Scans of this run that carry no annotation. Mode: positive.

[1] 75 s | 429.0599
56.965 / 185;
184.029 / 57;
208.028 / 346;
214.107 / 53;
226.039 / 999;
227.042 / 43;
244.049 / 99;
252.018 / 63;
341.081 / 119;
359.090 / 46

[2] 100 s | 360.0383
116.107 / 135;
123.117 / 33;
216.123 / 38;
257.090 / 65;
360.038 / 999

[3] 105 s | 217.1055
153.091 / 69;
158.060 / 71;
176.972 / 113;
181.086 / 78;
189.090 / 64;
194.944 / 65;
194.983 / 64;
198.113 / 106;
199.096 / 81;
217.105 / 999

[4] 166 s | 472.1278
236.059 / 139;
238.075 / 187;
254.070 / 464;
264.054 / 121;
282.065 / 999;
283.065 / 48;
300.076 / 376;
305.081 / 109;
348.075 / 153;
472.130 / 52

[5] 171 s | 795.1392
220.065 / 55;
247.028 / 269;
265.038 / 999;
283.049 / 451;
288.055 / 62;
307.049 / 82;
331.049 / 82;
349.059 / 372;
367.070 / 64;
455.101 / 253

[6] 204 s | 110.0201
55.055 / 40;
67.054 / 154;
77.999 / 75;
81.034 / 43;
81.070 / 48;
83.049 / 45;
87.004 / 999;
88.004 / 45;
96.009 / 120;
110.020 / 41

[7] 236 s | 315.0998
163.073 / 207;
177.088 / 100;
207.099 / 49;
235.060 / 87;
239.125 / 34;
269.080 / 25;
271.097 / 68;
297.087 / 999;
298.090 / 109;
315.097 / 370

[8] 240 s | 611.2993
249.107 / 420;
261.107 / 326;
293.133 / 349;
325.159 / 164;
337.159 / 730;
369.186 / 301;
519.251 / 999;
520.253 / 129;
551.278 / 464;
563.276 / 114

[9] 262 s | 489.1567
334.996 / 33;
336.004 / 203;
345.017 / 93;
350.056 / 38;
374.056 / 53;
391.058 / 32;
392.066 / 999;
393.069 / 118;
448.129 / 805;
449.132 / 114

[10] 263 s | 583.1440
231.065 / 98;
243.065 / 87;
273.076 / 121;
443.064 / 90;
457.128 / 156;
501.118 / 142;
519.129 / 110;
541.140 / 141;
565.135 / 414;
583.152 / 999

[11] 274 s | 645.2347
177.088 / 54;
207.099 / 65;
336.004 / 134;
345.016 / 60;
374.056 / 38;
386.174 / 35;
392.066 / 877;
393.069 / 95;
448.129 / 999;
449.132 / 122

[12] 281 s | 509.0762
177.088 / 191;
207.099 / 54;
253.141 / 59;
347.993 / 102;
396.998 / 79;
447.199 / 327;
453.014 / 627;
454.017 / 74;
479.225 / 45;
509.077 / 999

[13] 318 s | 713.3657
177.088 / 84;
207.099 / 98;
261.107 / 69;
337.159 / 710;
338.162 / 57;
369.185 / 333;
413.212 / 89;
651.329 / 999;
652.332 / 183;
683.355 / 233

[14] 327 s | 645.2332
273.076 / 68;
336.004 / 151;
345.016 / 53;
353.212 / 26;
374.056 / 42;
392.066 / 926;
393.069 / 90;
448.129 / 999;
449.132 / 131;
616.367 / 24

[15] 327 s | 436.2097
210.037 / 27;
267.172 / 19;
376.101 / 11;
392.183 / 177;
393.186 / 28;
401.076 / 112;
418.087 / 11;
418.198 / 6;
419.087 / 140;
436.209 / 999

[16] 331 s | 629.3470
177.088 / 888;
207.099 / 999;
208.102 / 46;
253.141 / 51;
269.136 / 39;
273.076 / 41;
283.151 / 672;
284.154 / 49;
301.162 / 149;
315.178 / 34

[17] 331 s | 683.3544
337.159 / 999;
338.162 / 86;
369.185 / 212;
370.188 / 20;
683.355 / 209

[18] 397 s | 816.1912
184.073 / 149;
463.105 / 108;
506.123 / 858;
507.130 / 999;
508.134 / 208;
524.136 / 211;
525.143 / 187;
780.168 / 130;
797.173 / 63;
798.177 / 70

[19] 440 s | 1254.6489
284.043 / 136;
410.141 / 105;
412.142 / 169;
454.168 / 108;
456.168 / 999;
457.172 / 136;
474.178 / 358;
497.195 / 390;
854.407 / 104;
855.409 / 190

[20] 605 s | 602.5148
62.060 / 280;
67.054 / 305;
69.070 / 226;
81.070 / 410;
95.086 / 432;
109.101 / 248;
306.279 / 581;
308.295 / 232;
322.274 / 999;
340.284 / 247

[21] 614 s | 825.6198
242.154 / 160;
243.137 / 86;
260.165 / 121;
270.149 / 152;
288.159 / 244;
306.170 / 170;
316.154 / 140;
334.165 / 671;
352.175 / 999;
353.179 / 100

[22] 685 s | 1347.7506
236.089 / 42;
412.157 / 55;
484.215 / 47;
609.301 / 36;
685.434 / 999;
686.437 / 103;
726.461 / 100;
825.449 / 53;
919.486 / 40;
935.483 / 42

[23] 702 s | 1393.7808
412.157 / 171;
450.261 / 160;
484.214 / 219;
502.226 / 131;
525.241 / 95;
839.428 / 97;
841.443 / 73;
912.494 / 89;
942.502 / 73;
1393.781 / 999

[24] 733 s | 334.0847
158.974 / 80;
252.031 / 69;
257.081 / 49;
270.042 / 553;
288.053 / 653;
289.057 / 53;
293.058 / 999;
294.064 / 84;
311.069 / 261;
334.085 / 481

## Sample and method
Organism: Alternaria
Acquired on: Q Exactive
Method: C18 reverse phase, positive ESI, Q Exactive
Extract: ethyl acetate
Material: fungal culture extract
Time: 3 weeks
Study: Chemical and Genetic Fungal Diversity
Keywords: LCMS, ALTERNARIA
